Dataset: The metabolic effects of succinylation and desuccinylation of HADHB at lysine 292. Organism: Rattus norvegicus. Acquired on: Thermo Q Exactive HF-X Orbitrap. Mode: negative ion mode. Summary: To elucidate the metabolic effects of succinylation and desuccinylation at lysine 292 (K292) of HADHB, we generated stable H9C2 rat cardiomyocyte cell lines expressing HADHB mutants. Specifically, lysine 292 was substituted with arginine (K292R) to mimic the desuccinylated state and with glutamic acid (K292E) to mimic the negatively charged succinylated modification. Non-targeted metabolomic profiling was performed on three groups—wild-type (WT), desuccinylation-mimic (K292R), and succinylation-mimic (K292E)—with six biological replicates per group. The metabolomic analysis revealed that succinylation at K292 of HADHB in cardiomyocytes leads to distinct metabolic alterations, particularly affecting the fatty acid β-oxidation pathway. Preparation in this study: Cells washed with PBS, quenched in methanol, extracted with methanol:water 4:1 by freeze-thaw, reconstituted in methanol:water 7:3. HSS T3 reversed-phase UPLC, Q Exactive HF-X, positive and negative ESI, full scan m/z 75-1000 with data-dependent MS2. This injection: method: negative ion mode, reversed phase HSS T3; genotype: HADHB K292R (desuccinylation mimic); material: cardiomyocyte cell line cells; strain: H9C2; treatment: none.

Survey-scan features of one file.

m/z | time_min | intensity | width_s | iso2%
409.3116 | 7.09 | 5.9e6 | 7 | -
313.1422 | 7.10 | 6.0e6 | 5 | 42
277.1645 | 7.11 | 9.0e7 | 4 | 7
337.1860 | 7.11 | 3.1e7 | 4 | 8
301.1648 | 7.11 | 8.1e6 | 3 | -
299.2579 | 7.13 | 1.8e7 | 5 | -
84.0082 | 7.14 | 6.2e6 | 4 | -
380.3188 | 7.16 | 2.9e7 | 4 | 6
439.3379 | 7.16 | 1.0e7 | 4 | -
440.3417 | 7.16 | 6.6e6 | 4 | 8
379.3136 | 7.18 | 4.4e7 | 4 | -
311.1670 | 7.18 | 4.3e7 | 9 | 3
309.1732 | 7.18 | 2.1e7 | 7 | -
297.2423 | 7.21 | 2.5e7 | 9 | -
106.0397 | 7.23 | 8.7e7 | 3 | -
145.0505 | 7.23 | 9.1e6 | 3 | -
519.2496 | 7.23 | 8.4e6 | 4 | 37
83.0241 | 7.23 | 7.4e6 | 3 | -
543.2950 | 7.23 | 6.2e6 | 5 | 8
131.0351 | 7.23 | 5.9e6 | 3 | -
215.1982 | 7.24 | 7.0e7 | 5 | 1
353.2008 | 7.26 | 8.8e6 | 8 | 5
271.2282 | 7.26 | 6.5e6 | 4 | -
293.1778 | 7.28 | 2.3e7 | 8 | 4
370.2787 | 7.28 | 1.3e7 | 28 | 5
199.1691 | 7.28 | 1.1e7 | 5 | -
250.1438 | 7.28 | 1.0e7 | 5 | -
89.0234 | 7.30 | 7.6e6 | 11 | -
447.0646 | 7.33 | 7.9e6 | 8 | -
325.1844 | 7.34 | 3.7e7 | 12 | 4
106.0397 | 7.37 | 1.8e8 | 2 | -
239.0592 | 7.37 | 5.1e7 | 4 | 10
223.0275 | 7.37 | 3.4e7 | 5 | 9
107.0354 | 7.37 | 1.9e7 | 3 | -
83.0242 | 7.37 | 1.2e7 | 3 | -
165.0398 | 7.37 | 1.2e7 | 5 | -
131.0351 | 7.37 | 9.2e6 | 2 | -
145.0509 | 7.38 | 1.1e7 | 2 | -
130.0400 | 7.38 | 5.8e6 | 2 | -
271.2281 | 7.40 | 1.5e7 | 5 | -
572.4819 | 7.40 | 9.0e6 | 10 | 39
229.2140 | 7.42 | 2.3e8 | 5 | 1
227.2007 | 7.42 | 6.1e7 | 5 | -
337.2049 | 7.42 | 6.8e6 | 6 | -
339.1981 | 7.44 | 2.3e7 | 14 | -
106.0397 | 7.48 | 7.9e7 | 5 | -
89.0234 | 7.48 | 7.1e6 | 11 | -
303.2318 | 7.49 | 8.7e6 | 3 | -
299.0262 | 7.49 | 8.1e6 | 8 | -
83.0240 | 7.50 | 7.5e6 | 5 | -
429.0487 | 7.50 | 5.5e6 | 10 | 64
253.2172 | 7.52 | 3.2e7 | 7 | -
389.2887 | 7.53 | 1.9e7 | 4 | -
365.2440 | 7.53 | 9.7e6 | 4 | 30
301.2179 | 7.54 | 1.6e7 | 5 | -
407.2480 | 7.55 | 1.1e7 | 5 | 13
279.2317 | 7.58 | 5.3e7 | 4 | -
106.0397 | 7.60 | 1.1e8 | 4 | -
107.0354 | 7.60 | 1.4e7 | 4 | -
145.0508 | 7.60 | 7.9e6 | 3 | -
131.0351 | 7.60 | 6.1e6 | 3 | -
83.0241 | 7.60 | 5.8e6 | 5 | -
241.2164 | 7.63 | 5.1e7 | 6 | 2
365.2440 | 7.63 | 3.9e7 | 5 | 32
389.2888 | 7.63 | 2.7e7 | 7 | 5
748.5269 | 7.63 | 1.4e7 | 6 | -
722.5135 | 7.63 | 1.3e7 | 6 | 17
311.2584 | 7.64 | 9.7e6 | 5 | -
299.0269 | 7.68 | 8.0e6 | 6 | -
325.2734 | 7.69 | 6.6e6 | 5 | -
267.2328 | 7.71 | 6.7e6 | 8 | -
351.1848 | 7.76 | 3.6e7 | 5 | 12
239.0592 | 7.77 | 5.1e7 | 4 | 10
223.0275 | 7.77 | 3.1e7 | 4 | 11
165.0398 | 7.77 | 2.4e7 | 6 | -
313.0791 | 7.77 | 1.8e7 | 5 | -
91.0208 | 7.77 | 6.2e6 | 5 | -
119.0339 | 7.81 | 8.7e6 | 5 | 18
89.0234 | 7.81 | 8.2e6 | 10 | -
84.0082 | 7.81 | 7.1e6 | 4 | -
106.0397 | 7.83 | 2.8e8 | 6 | -
107.0353 | 7.83 | 2.4e7 | 7 | 15
145.0512 | 7.83 | 1.9e7 | 6 | -
83.0241 | 7.83 | 1.6e7 | 7 | -
131.0351 | 7.83 | 1.6e7 | 5 | -
130.0400 | 7.83 | 1.0e7 | 6 | -
133.0507 | 7.83 | 7.7e6 | 3 | -
157.0511 | 7.83 | 7.2e6 | 6 | -
92.0242 | 7.83 | 5.8e6 | 6 | -
90.0085 | 7.83 | 5.7e6 | 4 | -
118.0398 | 7.83 | 5.5e6 | 6 | -
311.2952 | 7.85 | 1.2e7 | 5 | 2
365.2452 | 7.88 | 1.6e7 | 4 | 33
585.5100 | 7.90 | 1.7e7 | 4 | 8
299.2578 | 7.91 | 1.1e7 | 5 | -
255.2320 | 7.92 | 8.2e8 | 5 | 2
511.4733 | 7.92 | 2.8e7 | 5 | 8
145.0511 | 7.96 | 2.0e7 | 3 | -
133.0507 | 7.96 | 5.8e6 | 4 | -
157.0511 | 7.96 | 5.6e6 | 5 | -
537.4870 | 7.97 | 6.5e6 | 5 | -
281.2488 | 7.99 | 2.7e8 | 5 | 2
89.0234 | 8.00 | 6.4e6 | 9 | -
165.0398 | 8.02 | 1.4e7 | 10 | -
83.0241 | 8.05 | 1.0e7 | 5 | -
417.3215 | 8.07 | 1.4e7 | 5 | -
393.2770 | 8.07 | 1.1e7 | 5 | 32
613.5421 | 8.07 | 6.5e6 | 5 | 10
130.0400 | 8.11 | 1.2e7 | 7 | 7
157.0512 | 8.11 | 7.9e6 | 8 | -
106.0397 | 8.12 | 2.5e8 | 8 | -
107.0353 | 8.12 | 1.9e7 | 8 | 16
145.0509 | 8.12 | 1.8e7 | 8 | -
131.0351 | 8.12 | 1.5e7 | 7 | 4
118.0398 | 8.12 | 7.0e6 | 7 | -
133.0507 | 8.12 | 6.4e6 | 8 | -
120.0557 | 8.12 | 5.7e6 | 8 | -
172.0619 | 8.12 | 5.6e6 | 8 | -
511.4719 | 8.16 | 1.0e7 | 5 | 9
323.2579 | 8.20 | 5.5e6 | 5 | -
749.5282 | 8.23 | 9.7e6 | 19 | -
342.2462 | 8.23 | 9.0e6 | 11 | -
393.2770 | 8.24 | 2.5e7 | 5 | 31
417.3214 | 8.24 | 1.6e7 | 5 | 5
269.2490 | 8.25 | 3.7e7 | 5 | 2
351.2885 | 8.25 | 6.2e6 | 5 | -
748.5267 | 8.26 | 2.1e7 | 19 | -
722.5133 | 8.26 | 1.7e7 | 18 | 20
746.5084 | 8.26 | 9.8e6 | 20 | -
747.5165 | 8.38 | 5.7e6 | 19 | -
106.0397 | 8.41 | 8.8e7 | 3 | -
145.0507 | 8.41 | 6.1e6 | 3 | -
313.0790 | 8.44 | 2.1e7 | 5 | -
165.0397 | 8.44 | 1.8e7 | 5 | -
239.0590 | 8.44 | 1.3e7 | 14 | 11
91.0207 | 8.44 | 7.2e6 | 4 | -
489.2767 | 8.44 | 6.2e6 | 26 | 6
314.0774 | 8.44 | 5.7e6 | 5 | -
106.0399 | 8.51 | 1.6e8 | 5 | -
417.3212 | 8.51 | 1.6e7 | 5 | 5
107.0353 | 8.51 | 1.4e7 | 11 | 16
131.0351 | 8.51 | 1.1e7 | 5 | -
130.0400 | 8.51 | 6.6e6 | 7 | 9
89.0234 | 8.51 | 5.5e6 | 3 | -
269.2488 | 8.52 | 4.1e7 | 5 | 2
295.2632 | 8.52 | 7.1e6 | 5 | -
145.0512 | 8.53 | 1.5e7 | 5 | -
83.0241 | 8.53 | 1.2e7 | 4 | -
133.0507 | 8.53 | 5.8e6 | 5 | -
134.8935 | 8.64 | 6.1e6 | 11 | -
283.2646 | 8.65 | 6.0e8 | 5 | 2
567.5325 | 8.65 | 3.0e7 | 5 | 9
319.2403 | 8.65 | 6.6e6 | 4 | 35
106.0397 | 8.67 | 1.4e8 | 5 | -
145.0505 | 8.67 | 1.5e7 | 3 | -
83.0241 | 8.67 | 8.6e6 | 5 | -
131.0351 | 8.67 | 8.3e6 | 5 | -
309.2783 | 8.73 | 2.3e7 | 4 | -
141.0158 | 8.74 | 5.6e8 | 3 | 1
599.3169 | 8.74 | 8.4e7 | 3 | 8
748.5261 | 8.74 | 2.5e7 | 5 | 24
722.5133 | 8.74 | 2.0e7 | 5 | 22
619.2857 | 8.74 | 2.0e7 | 3 | -
156.9900 | 8.74 | 1.7e7 | 2 | -
365.2664 | 8.74 | 1.6e7 | 4 | -
248.0800 | 8.74 | 1.5e7 | 3 | -
746.5086 | 8.74 | 1.3e7 | 5 | -
621.3021 | 8.74 | 1.1e7 | 2 | -
134.0465 | 8.74 | 1.0e7 | 4 | -
464.3133 | 8.74 | 9.3e6 | 4 | -
885.5515 | 8.74 | 9.3e6 | 4 | -
273.1274 | 8.74 | 9.0e6 | 3 | -
857.5187 | 8.74 | 8.5e6 | 5 | 28
116.9712 | 8.74 | 8.1e6 | 2 | -
597.3060 | 8.74 | 8.1e6 | 3 | -
774.5447 | 8.74 | 6.1e6 | 4 | 27
217.0023 | 8.75 | 4.2e7 | 4 | -
480.3104 | 8.75 | 2.4e7 | 4 | -
235.9732 | 8.75 | 1.7e7 | 4 | -
231.9787 | 8.75 | 1.3e7 | 4 | -
314.9787 | 8.75 | 1.1e7 | 3 | 63
299.0052 | 8.75 | 7.0e6 | 3 | -
234.9755 | 8.76 | 7.1e7 | 4 | -
236.9701 | 8.76 | 2.5e7 | 4 | 15
208.9299 | 8.76 | 1.8e7 | 5 | 32
790.5603 | 8.76 | 1.5e7 | 5 | -
816.5760 | 8.76 | 9.3e6 | 6 | -
818.5955 | 8.76 | 9.1e6 | 4 | 15
233.9774 | 8.76 | 8.7e6 | 4 | -
408.9383 | 8.76 | 8.5e6 | 2 | 96
291.9876 | 8.76 | 6.1e6 | 4 | -
230.9792 | 8.76 | 6.0e6 | 4 | -
325.1848 | 8.76 | 6.0e6 | 4 | -
761.5787 | 8.78 | 2.4e7 | 6 | -
128.0346 | 8.78 | 1.7e7 | 21 | -
112.0506 | 8.78 | 1.1e7 | 33 | -
184.8853 | 8.78 | 5.8e6 | 10 | -
89.0234 | 8.84 | 2.1e7 | 7 | -
114.0552 | 8.85 | 5.9e6 | 32 | -
78.9580 | 8.86 | 1.0e7 | 6 | -
